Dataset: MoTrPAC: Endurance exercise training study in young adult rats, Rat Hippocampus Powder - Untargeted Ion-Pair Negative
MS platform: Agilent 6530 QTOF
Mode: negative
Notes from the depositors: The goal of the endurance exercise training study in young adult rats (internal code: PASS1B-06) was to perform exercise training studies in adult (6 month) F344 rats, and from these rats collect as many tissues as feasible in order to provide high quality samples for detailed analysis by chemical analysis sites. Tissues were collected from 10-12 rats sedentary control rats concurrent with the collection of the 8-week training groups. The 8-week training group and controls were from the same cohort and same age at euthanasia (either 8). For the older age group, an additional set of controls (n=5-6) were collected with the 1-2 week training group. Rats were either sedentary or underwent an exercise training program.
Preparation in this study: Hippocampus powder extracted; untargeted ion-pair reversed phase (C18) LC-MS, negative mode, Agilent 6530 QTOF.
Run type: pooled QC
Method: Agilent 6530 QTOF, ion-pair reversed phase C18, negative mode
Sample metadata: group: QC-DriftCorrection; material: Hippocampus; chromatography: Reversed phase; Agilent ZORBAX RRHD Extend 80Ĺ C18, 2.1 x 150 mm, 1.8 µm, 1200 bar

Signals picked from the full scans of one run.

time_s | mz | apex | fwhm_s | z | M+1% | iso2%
848 | 930.055 | 1.1e3 | 10 | - | - | -
850 | 467.287 | 3.7e3 | 17 | - | - | -
850 | 389.307 | 3.2e3 | 12 | 1 | 33 | -
850 | 571.853 | 3.2e3 | 76 | - | - | -
850 | 572.311 | 2.3e3 | 16 | - | - | -
850 | 1173.053 | 2.1e3 | 18 | - | - | -
850 | 1193.056 | 2.0e3 | 16 | 1 | 70 | 102
850 | 1051.044 | 1.9e3 | 14 | 1 | 78 | -
850 | 1163.054 | 1.9e3 | 21 | 1 | 91 | 96
850 | 1129.048 | 1.9e3 | 13 | 1 | 97 | 105
850 | 1121.044 | 1.9e3 | 11 | - | - | -
850 | 1181.050 | 1.9e3 | 19 | - | - | -
850 | 1072.055 | 1.8e3 | 13 | - | - | -
850 | 1054.051 | 1.7e3 | 20 | - | - | -
850 | 1101.040 | 1.6e3 | 13 | - | - | -
850 | 1152.068 | 1.6e3 | 13 | - | - | -
850 | 1116.067 | 1.5e3 | 8 | - | - | -
850 | 979.042 | 1.5e3 | 12 | - | - | -
850 | 1045.041 | 1.5e3 | 20 | - | - | -
850 | 1058.060 | 1.5e3 | 8 | - | - | -
850 | 1037.047 | 1.4e3 | 8 | - | - | -
850 | 1008.050 | 1.2e3 | 7 | - | - | -
850 | 961.029 | 1.2e3 | 12 | - | - | -
850 | 945.026 | 1.1e3 | 8 | - | - | -
850 | 951.028 | 1.1e3 | 16 | - | - | -
850 | 976.050 | 1.0e3 | 12 | - | - | -
851 | 1143.010 | 2.0e3 | 25 | - | - | -
851 | 1189.013 | 1.8e3 | 27 | - | - | -
851 | 996.023 | 1.4e3 | 11 | - | - | -
851 | 973.004 | 1.4e3 | 11 | - | - | -
851 | 869.021 | 1.1e3 | 8 | - | - | -
852 | 1166.694 | 3.6e3 | 24 | - | - | -
852 | 484.277 | 2.6e3 | 19 | 1 | 41 | -
852 | 1139.053 | 2.6e3 | 15 | - | - | -
852 | 1187.053 | 2.4e3 | 15 | - | - | -
852 | 953.042 | 2.2e3 | 49 | - | - | -
852 | 1155.052 | 2.2e3 | 19 | - | - | -
852 | 1063.043 | 2.1e3 | 22 | - | - | -
852 | 1119.053 | 2.0e3 | 22 | - | - | -
852 | 1014.041 | 1.8e3 | 19 | - | - | -
852 | 1183.059 | 1.8e3 | 18 | - | - | -
852 | 1094.057 | 1.7e3 | 17 | - | - | -
852 | 1122.065 | 1.7e3 | 15 | - | - | -
852 | 1050.058 | 1.6e3 | 18 | - | - | -
852 | 989.031 | 1.5e3 | 12 | - | - | -
852 | 1172.066 | 1.5e3 | 19 | - | - | -
852 | 1064.061 | 1.5e3 | 11 | - | - | -
852 | 974.041 | 1.5e3 | 14 | - | - | -
852 | 1108.051 | 1.4e3 | 14 | - | - | -
852 | 1030.056 | 1.4e3 | 16 | - | - | -
852 | 1022.053 | 1.3e3 | 18 | - | - | -
852 | 933.026 | 1.0e3 | 13 | - | - | -
853 | 467.267 | 3.3e3 | 10 | - | - | -
853 | 1161.012 | 2.3e3 | 21 | - | - | -
853 | 1107.004 | 1.9e3 | 11 | - | - | -
853 | 1101.008 | 1.9e3 | 17 | - | - | -
853 | 1165.015 | 1.8e3 | 25 | - | - | -
853 | 1020.992 | 1.8e3 | 11 | - | - | -
853 | 1052.997 | 1.6e3 | 23 | - | - | -
853 | 956.014 | 1.6e3 | 12 | - | - | -
853 | 1044.997 | 1.5e3 | 12 | - | - | -
853 | 936.015 | 1.3e3 | 20 | - | - | -
854 | 1118.063 | 1.9e3 | 21 | - | - | -
854 | 1126.052 | 1.7e3 | 15 | - | - | -
854 | 1041.005 | 1.6e3 | 19 | - | - | -
855 | 1151.010 | 2.3e3 | 24 | - | - | -
855 | 1037.996 | 2.3e3 | 10 | - | - | -
855 | 1167.031 | 2.2e3 | 11 | - | - | -
855 | 494.269 | 1.9e3 | 9 | - | - | -
855 | 1097.005 | 1.9e3 | 23 | - | - | -
855 | 1061.004 | 1.7e3 | 23 | - | - | -
855 | 1008.012 | 1.7e3 | 29 | 1 | 88 | -
855 | 1032.992 | 1.6e3 | 8 | - | - | -
855 | 910.993 | 1.4e3 | 21 | - | - | -
855 | 955.007 | 1.4e3 | 23 | - | - | -
855 | 947.000 | 1.1e3 | 11 | - | - | -
855 | 987.005 | 1.1e3 | 14 | - | - | -
855 | 481.282 | 1.1e3 | 9 | - | - | -
855 | 922.024 | 1.0e3 | 12 | - | - | -
856 | 826.758 | 4.1e3 | 6 | - | - | -
856 | 1122.987 | 2.2e3 | 7 | - | - | -
856 | 1163.009 | 2.2e3 | 26 | 1 | 87 | -
856 | 1195.014 | 2.2e3 | 15 | - | - | -
856 | 1142.021 | 2.2e3 | 23 | - | - | -
856 | 1180.023 | 2.0e3 | 7 | - | - | -
856 | 1190.025 | 2.0e3 | 23 | 1 | 109 | -
856 | 1016.008 | 1.9e3 | 12 | 1 | 72 | -
856 | 516.237 | 1.8e3 | 6 | - | - | -
856 | 141.013 | 1.6e3 | 21 | - | - | -
856 | 1105.013 | 1.6e3 | 22 | - | - | -
856 | 1095.006 | 1.6e3 | 23 | - | - | -
856 | 931.995 | 1.3e3 | 9 | - | - | -
857 | 996.708 | 3.7e3 | 6 | - | - | -
857 | 656.811 | 3.5e3 | 6 | - | - | -
857 | 980.995 | 2.8e3 | 21 | - | - | -
857 | 598.327 | 2.6e3 | 5 | 1 | 41 | -
857 | 1157.018 | 2.3e3 | 13 | - | - | -
857 | 1172.028 | 2.2e3 | 10 | - | - | -
857 | 391.281 | 2.1e3 | 5 | - | - | -
857 | 1140.023 | 2.1e3 | 14 | - | - | -
857 | 1016.022 | 2.0e3 | 8 | 1 | 70 | -
857 | 1187.015 | 1.9e3 | 21 | 1 | 98 | -
857 | 603.351 | 1.9e3 | 4 | - | - | -
857 | 1111.013 | 1.9e3 | 21 | - | - | -
857 | 996.009 | 1.9e3 | 25 | - | - | -
857 | 540.356 | 1.8e3 | 4 | - | - | -
857 | 1037.012 | 1.8e3 | 9 | - | - | -
857 | 1079.009 | 1.8e3 | 23 | - | - | -
857 | 1115.006 | 1.8e3 | 21 | - | - | -
857 | 1036.022 | 1.7e3 | 14 | - | - | -
857 | 1029.008 | 1.7e3 | 16 | - | - | -
857 | 986.016 | 1.6e3 | 9 | - | - | -
857 | 970.006 | 1.6e3 | 8 | - | - | -
857 | 1007.013 | 1.5e3 | 4 | - | - | -
857 | 994.999 | 1.5e3 | 20 | - | - | -
857 | 1021.011 | 1.4e3 | 11 | - | - | -
857 | 934.015 | 1.2e3 | 14 | - | - | -
857 | 882.989 | 1.2e3 | 9 | - | - | -
857 | 948.996 | 1.2e3 | 12 | - | - | -
857 | 510.999 | 1.0e3 | 18 | - | - | -
858 | 484.262 | 4.0e3 | 21 | - | - | -
858 | 741.786 | 3.7e3 | 6 | - | - | -
858 | 467.273 | 3.2e3 | 12 | - | - | -
858 | 1166.657 | 3.2e3 | 6 | - | - | -
858 | 401.885 | 2.5e3 | 6 | - | - | -
858 | 496.295 | 2.1e3 | 7 | - | - | -
858 | 1087.008 | 2.1e3 | 18 | - | - | -
858 | 1050.015 | 2.0e3 | 22 | 1 | 74 | -
858 | 1126.023 | 2.0e3 | 21 | - | - | -
858 | 1020.022 | 2.0e3 | 5 | - | - | -
858 | 1024.010 | 1.9e3 | 27 | - | - | -
858 | 953.007 | 1.9e3 | 7 | - | - | -
858 | 1040.015 | 1.9e3 | 24 | - | - | -
858 | 1117.013 | 1.9e3 | 24 | - | - | -
858 | 1069.016 | 1.8e3 | 9 | 1 | 105 | -
858 | 1056.015 | 1.8e3 | 27 | 1 | 83 | -
858 | 1193.014 | 1.8e3 | 22 | - | - | -
858 | 992.001 | 1.7e3 | 13 | - | - | -
858 | 1059.000 | 1.6e3 | 20 | - | - | -
858 | 966.012 | 1.6e3 | 18 | 1 | 86 | -
858 | 1000.016 | 1.5e3 | 24 | - | - | -
858 | 1035.006 | 1.5e3 | 17 | - | - | -
858 | 974.995 | 1.4e3 | 4 | - | - | -
858 | 911.998 | 1.3e3 | 20 | 1 | 80 | -
858 | 934.995 | 1.2e3 | 6 | - | - | -
859 | 1146.999 | 2.4e3 | 13 | - | - | -
859 | 1042.012 | 2.2e3 | 8 | - | - | -
859 | 1131.015 | 2.1e3 | 13 | - | - | -
859 | 1196.022 | 2.1e3 | 12 | 1 | 104 | 87
859 | 1122.020 | 2.0e3 | 18 | - | - | -
859 | 1153.006 | 2.0e3 | 25 | - | - | -
859 | 1149.010 | 2.0e3 | 6 | - | - | -
859 | 1104.017 | 1.9e3 | 29 | - | - | -
859 | 1129.006 | 1.9e3 | 7 | - | - | -
859 | 1002.013 | 1.9e3 | 18 | 1 | 71 | -
859 | 1155.011 | 1.7e3 | 21 | - | - | -
859 | 1064.994 | 1.7e3 | 19 | - | - | -
859 | 1068.017 | 1.7e3 | 19 | - | - | -
859 | 1081.005 | 1.7e3 | 26 | 1 | 108 | -
859 | 1145.012 | 1.7e3 | 23 | - | - | -
859 | 1186.032 | 1.6e3 | 5 | - | - | -
859 | 231.935 | 1.6e3 | 6 | - | - | -
859 | 996.998 | 1.6e3 | 25 | - | - | -
859 | 940.010 | 1.4e3 | 30 | 1 | 72 | -
859 | 456.293 | 1.3e3 | 4 | - | - | -
859 | 1026.991 | 1.3e3 | 10 | - | - | -
859 | 924.011 | 1.1e3 | 14 | - | - | -
859 | 143.987 | 1.1e3 | 5 | - | - | -
859 | 918.000 | 1.0e3 | 9 | - | - | -
860 | 1160.030 | 2.1e3 | 15 | - | - | -
860 | 1066.015 | 2.1e3 | 11 | - | - | -
860 | 1018.002 | 2.1e3 | 20 | 1 | 81 | -
860 | 1030.013 | 2.0e3 | 25 | 1 | 82 | -
860 | 1110.024 | 2.0e3 | 29 | - | - | -
860 | 1012.018 | 1.9e3 | 10 | - | - | -
860 | 1085.011 | 1.9e3 | 15 | 1 | 106 | -
860 | 1170.031 | 1.8e3 | 25 | - | - | -
860 | 1046.011 | 1.8e3 | 9 | 1 | 88 | 104
860 | 1042.996 | 1.8e3 | 19 | - | - | -
860 | 1072.015 | 1.7e3 | 21 | - | - | -
860 | 316.910 | 1.7e3 | 6 | - | - | -
860 | 1045.014 | 1.6e3 | 23 | - | - | -
860 | 1011.010 | 1.6e3 | 26 | - | - | -
860 | 1038.999 | 1.6e3 | 21 | - | - | -
860 | 1065.012 | 1.5e3 | 9 | - | - | -
860 | 1033.008 | 1.4e3 | 16 | - | - | -
860 | 972.008 | 1.4e3 | 19 | - | - | -
860 | 959.007 | 1.2e3 | 7 | - | - | -
860 | 950.016 | 1.1e3 | 17 | - | - | -
860 | 965.001 | 1.1e3 | 25 | - | - | -
860 | 888.994 | 1.1e3 | 24 | - | - | -
861 | 944.947 | 2.9e3 | 7 | - | - | -
861 | 468.271 | 2.8e3 | 23 | - | - | -
861 | 1029.918 | 2.4e3 | 6 | - | - | -
861 | 1158.031 | 2.1e3 | 10 | - | - | -
861 | 1181.016 | 2.1e3 | 10 | 1 | 96 | -
861 | 1098.017 | 2.0e3 | 23 | - | - | -
861 | 1102.017 | 1.9e3 | 20 | - | - | -
861 | 1092.019 | 1.9e3 | 35 | - | - | -
861 | 1169.007 | 1.8e3 | 19 | - | - | -
861 | 1139.011 | 1.8e3 | 17 | - | - | -
861 | 984.993 | 1.8e3 | 19 | - | - | -
861 | 402.286 | 1.8e3 | 20 | - | - | -
861 | 1089.009 | 1.8e3 | 14 | - | - | -
861 | 982.003 | 1.8e3 | 5 | - | - | -
861 | 1026.020 | 1.6e3 | 8 | - | - | -
861 | 407.253 | 1.6e3 | 9 | - | - | -
861 | 1006.000 | 1.5e3 | 9 | - | - | -
861 | 954.017 | 1.5e3 | 15 | - | - | -
861 | 963.000 | 1.2e3 | 17 | - | - | -
862 | 893.169 | 5.2e3 | 5 | - | - | -
862 | 429.142 | 5.0e3 | 6 | - | - | -
862 | 432.116 | 4.6e3 | 5 | - | - | -
862 | 978.143 | 4.5e3 | 5 | - | - | -
862 | 563.293 | 4.5e3 | 5 | - | - | -
862 | 1063.118 | 4.0e3 | 5 | 1 | 39 | -
862 | 514.117 | 2.6e3 | 5 | - | - | -
862 | 517.091 | 2.4e3 | 5 | - | - | -
862 | 598.291 | 2.3e3 | 5 | - | - | -
862 | 1124.022 | 2.1e3 | 25 | - | - | -
862 | 494.317 | 2.1e3 | 8 | - | - | -
862 | 1192.028 | 2.0e3 | 24 | - | - | -
862 | 1133.010 | 1.9e3 | 16 | - | - | -
862 | 1154.024 | 1.9e3 | 23 | - | - | -
862 | 1132.022 | 1.8e3 | 28 | - | - | -
862 | 599.093 | 1.6e3 | 5 | - | - | -
862 | 283.256 | 1.5e3 | 21 | - | - | -
862 | 556.270 | 1.5e3 | 20 | - | - | -
862 | 519.296 | 1.4e3 | 5 | - | - | -
862 | 1013.001 | 1.3e3 | 22 | - | - | -
862 | 938.005 | 1.2e3 | 21 | - | - | -
862 | 920.990 | 1.2e3 | 23 | - | - | -
862 | 950.987 | 1.2e3 | 22 | - | - | -
863 | 1100.021 | 1.9e3 | 27 | - | - | -
863 | 930.018 | 1.5e3 | 10 | - | - | -
863 | 938.022 | 1.2e3 | 14 | - | - | -
863 | 997.018 | 1.1e3 | 8 | - | - | -
864 | 379.146 | 4.8e3 | 8 | - | - | -
864 | 859.969 | 3.9e3 | 8 | 1 | 26 | -
864 | 670.250 | 3.6e3 | 5 | - | - | -
864 | 764.495 | 3.3e3 | 5 | - | - | -
864 | 748.500 | 2.6e3 | 5 | - | - | -
864 | 925.176 | 2.6e3 | 5 | - | - | -
864 | 1168.025 | 2.2e3 | 28 | - | - | -
864 | 1144.031 | 2.2e3 | 35 | - | - | -
864 | 1112.021 | 2.1e3 | 31 | - | - | -
864 | 1130.027 | 2.1e3 | 26 | - | - | -
864 | 1010.149 | 1.9e3 | 8 | - | - | -
864 | 998.020 | 1.8e3 | 19 | - | - | -
864 | 1088.022 | 1.7e3 | 23 | - | - | -
864 | 1159.024 | 1.7e3 | 18 | - | - | -
864 | 991.004 | 1.7e3 | 13 | 1 | 97 | -
864 | 1047.011 | 1.6e3 | 15 | - | - | -
864 | 990.015 | 1.5e3 | 15 | - | - | -
864 | 1005.010 | 1.4e3 | 25 | - | - | -
864 | 132.919 | 1.3e3 | 15 | - | - | -
864 | 964.003 | 1.3e3 | 6 | - | - | -
864 | 939.002 | 1.2e3 | 11 | - | - | -
864 | 961.009 | 1.2e3 | 13 | - | - | -
864 | 948.011 | 1.1e3 | 17 | - | - | -
864 | 493.324 | 1.1e3 | 16 | - | - | -
865 | 755.223 | 2.9e3 | 7 | - | - | -
865 | 1166.023 | 2.1e3 | 13 | - | - | -
865 | 471.988 | 2.1e3 | 27 | - | - | -
865 | 1118.022 | 2.0e3 | 32 | - | - | -
865 | 472.248 | 1.9e3 | 13 | - | - | -
865 | 1178.027 | 1.8e3 | 29 | - | - | -
865 | 1058.015 | 1.8e3 | 29 | - | - | -
865 | 1121.015 | 1.8e3 | 15 | - | - | -
865 | 994.009 | 1.8e3 | 22 | - | - | -
865 | 976.010 | 1.6e3 | 22 | - | - | -
865 | 974.008 | 1.6e3 | 32 | - | - | -
865 | 464.121 | 1.4e3 | 5 | - | - | -
865 | 952.009 | 1.4e3 | 25 | - | - | -
865 | 255.225 | 1.3e3 | 21 | - | - | -
865 | 946.001 | 1.2e3 | 22 | 1 | 90 | -
865 | 916.995 | 1.2e3 | 24 | - | - | -
865 | 922.009 | 1.1e3 | 11 | - | - | -
865 | 974.996 | 1.1e3 | 11 | - | - | -
865 | 560.262 | 1.1e3 | 23 | - | - | -
866 | 552.070 | 3.9e3 | 8 | - | - | -
866 | 806.995 | 3.6e3 | 6 | 1 | 26 | -
866 | 327.186 | 2.8e3 | 21 | - | - | -
866 | 1052.011 | 2.6e3 | 22 | - | - | -
866 | 440.147 | 2.3e3 | 6 | - | - | -
866 | 1156.023 | 2.2e3 | 18 | - | - | -
866 | 1184.025 | 2.1e3 | 21 | - | - | -
866 | 1128.017 | 2.0e3 | 27 | - | - | -
866 | 1152.028 | 2.0e3 | 36 | - | - | -
866 | 1010.013 | 2.0e3 | 24 | - | - | -
866 | 1090.014 | 2.0e3 | 20 | 1 | 74 | -
866 | 1106.026 | 1.9e3 | 19 | - | - | -
866 | 1096.018 | 1.9e3 | 26 | - | - | -
866 | 1028.013 | 1.8e3 | 25 | - | - | -
866 | 968.005 | 1.8e3 | 22 | - | - | -
866 | 1164.028 | 1.8e3 | 9 | - | - | -
866 | 1176.026 | 1.8e3 | 22 | - | - | -
866 | 1006.013 | 1.7e3 | 14 | - | - | -
866 | 1022.014 | 1.7e3 | 23 | 1 | 77 | -
866 | 988.007 | 1.6e3 | 19 | - | - | -
866 | 1018.015 | 1.5e3 | 30 | - | - | -
866 | 1107.014 | 1.4e3 | 8 | - | - | -
866 | 1126.989 | 1.4e3 | 9 | - | - | -
866 | 401.888 | 1.4e3 | 11 | - | - | -
866 | 986.001 | 1.3e3 | 15 | 1 | 78 | -
866 | 973.000 | 1.3e3 | 7 | - | - | -
866 | 495.315 | 1.2e3 | 14 | - | - | -
866 | 962.012 | 1.2e3 | 15 | - | - | -
866 | 309.144 | 1.2e3 | 14 | - | - | -
866 | 926.007 | 1.1e3 | 14 | - | - | -
866 | 949.006 | 1.1e3 | 8 | - | - | -
866 | 909.008 | 1.0e3 | 12 | - | - | -
867 | 467.095 | 4.9e3 | 9 | 1 | 18 | -
867 | 722.020 | 4.6e3 | 6 | - | - | -
867 | 857.986 | 4.4e3 | 5 | - | - | -
867 | 1194.021 | 2.0e3 | 27 | - | - | -
867 | 1172.021 | 1.8e3 | 18 | 1 | 105 | -
867 | 1127.008 | 1.7e3 | 16 | - | - | -
867 | 1078.019 | 1.7e3 | 24 | - | - | -
867 | 1146.893 | 1.6e3 | 5 | - | - | -
867 | 1133.005 | 1.6e3 | 14 | 1 | 113 | -
867 | 1042.006 | 1.6e3 | 13 | 1 | 88 | 97
867 | 953.005 | 1.6e3 | 10 | 1 | 80 | -
867 | 412.304 | 1.5e3 | 7 | - | - | -
867 | 982.003 | 1.5e3 | 12 | - | - | -
867 | 798.988 | 1.3e3 | 4 | - | - | -
867 | 1016.997 | 1.3e3 | 9 | - | - | -
867 | 399.308 | 1.2e3 | 5 | - | - | -
868 | 891.985 | 2.4e3 | 10 | - | - | -
868 | 1080.018 | 2.2e3 | 29 | - | - | -
868 | 1060.015 | 2.2e3 | 20 | - | - | -
868 | 1158.018 | 2.2e3 | 12 | - | - | -
868 | 1182.026 | 1.9e3 | 17 | - | - | -
868 | 1136.024 | 1.9e3 | 28 | - | - | -
868 | 1197.021 | 1.6e3 | 11 | - | - | -
868 | 969.998 | 1.6e3 | 11 | - | - | -
868 | 1166.665 | 1.6e3 | 9 | - | - | -
868 | 942.028 | 1.6e3 | 6 | - | - | -
868 | 1099.015 | 1.5e3 | 11 | - | - | -
868 | 551.309 | 1.4e3 | 18 | - | - | -
868 | 231.937 | 1.4e3 | 5 | - | - | -
868 | 1088.998 | 1.4e3 | 11 | - | - | -
868 | 1113.019 | 1.2e3 | 9 | - | - | -
868 | 917.983 | 1.0e3 | 11 | - | - | -
869 | 389.297 | 4.6e3 | 21 | - | - | -
869 | 475.304 | 3.8e3 | 7 | - | - | -
869 | 1116.018 | 2.0e3 | 28 | - | - | -
869 | 1186.027 | 1.9e3 | 14 | - | - | -
869 | 498.279 | 1.9e3 | 19 | - | - | -
869 | 1162.022 | 1.8e3 | 33 | - | - | -
869 | 1064.020 | 1.7e3 | 25 | - | - | -
869 | 1125.006 | 1.7e3 | 10 | - | - | -
869 | 1081.686 | 1.5e3 | 11 | - | - | -
869 | 1040.989 | 1.4e3 | 9 | - | - | -
869 | 1002.995 | 1.1e3 | 7 | - | - | -
870 | 327.189 | 3.0e3 | 10 | - | - | -
870 | 1026.006 | 1.7e3 | 13 | - | - | -
870 | 958.013 | 1.5e3 | 27 | - | - | -
870 | 1046.020 | 1.5e3 | 14 | - | - | -
870 | 999.002 | 1.3e3 | 15 | - | - | -
870 | 930.000 | 1.3e3 | 9 | - | - | -
870 | 389.990 | 1.1e3 | 21 | - | - | -
871 | 1166.011 | 1.8e3 | 6 | - | - | -
871 | 978.005 | 1.5e3 | 11 | - | - | -
871 | 928.007 | 1.3e3 | 12 | - | - | -
871 | 1156.995 | 1.1e3 | 5 | - | - | -
871 | 1077.005 | 1.1e3 | 8 | - | - | -
872 | 1197.686 | 3.3e3 | 8 | 1 | 71 | -
872 | 205.154 | 3.2e3 | 5 | - | - | -
872 | 1109.640 | 1.7e3 | 9 | - | - | -
872 | 542.300 | 1.5e3 | 22 | - | - | -
872 | 727.572 | 1.2e3 | 12 | - | - | -
872 | 1069.013 | 1.1e3 | 6 | - | - | -
873 | 1156.646 | 4.9e3 | 10 | 1 | 74 | 28
873 | 983.978 | 3.9e3 | 23 | - | - | -
873 | 1024.565 | 1.7e3 | 9 | - | - | -
873 | 898.013 | 1.6e3 | 5 | - | - | -
873 | 1153.022 | 1.3e3 | 15 | - | - | -
873 | 998.005 | 1.2e3 | 13 | - | - | -
874 | 1156.633 | 5.1e3 | 9 | 1 | 72 | 27
874 | 572.295 | 4.9e3 | 21 | - | - | -
874 | 1112.616 | 4.4e3 | 9 | 1 | 49 | -
874 | 130.940 | 3.5e3 | 29 | - | - | -
874 | 1153.666 | 3.5e3 | 8 | 1 | 54 | -
874 | 544.266 | 3.1e3 | 22 | 1 | 42 | -
874 | 1154.660 | 2.2e3 | 7 | - | - | -
874 | 540.273 | 2.1e3 | 4 | - | - | -
874 | 574.292 | 1.5e3 | 15 | - | - | -
874 | 1050.000 | 1.5e3 | 6 | - | - | -
874 | 491.304 | 1.3e3 | 18 | - | - | -
874 | 485.265 | 1.3e3 | 21 | - | - | -
874 | 316.911 | 1.3e3 | 10 | - | - | -
874 | 1195.023 | 1.2e3 | 12 | - | - | -
874 | 1175.020 | 1.1e3 | 8 | - | - | -
874 | 513.978 | 1.1e3 | 11 | - | - | -
875 | 489.356 | 2.5e3 | 13 | - | - | -
875 | 1068.599 | 2.0e3 | 10 | 1 | 75 | -
875 | 656.821 | 1.9e3 | 8 | - | - | -
875 | 1014.006 | 1.7e3 | 22 | - | - | -
875 | 1106.999 | 1.3e3 | 5 | - | - | -
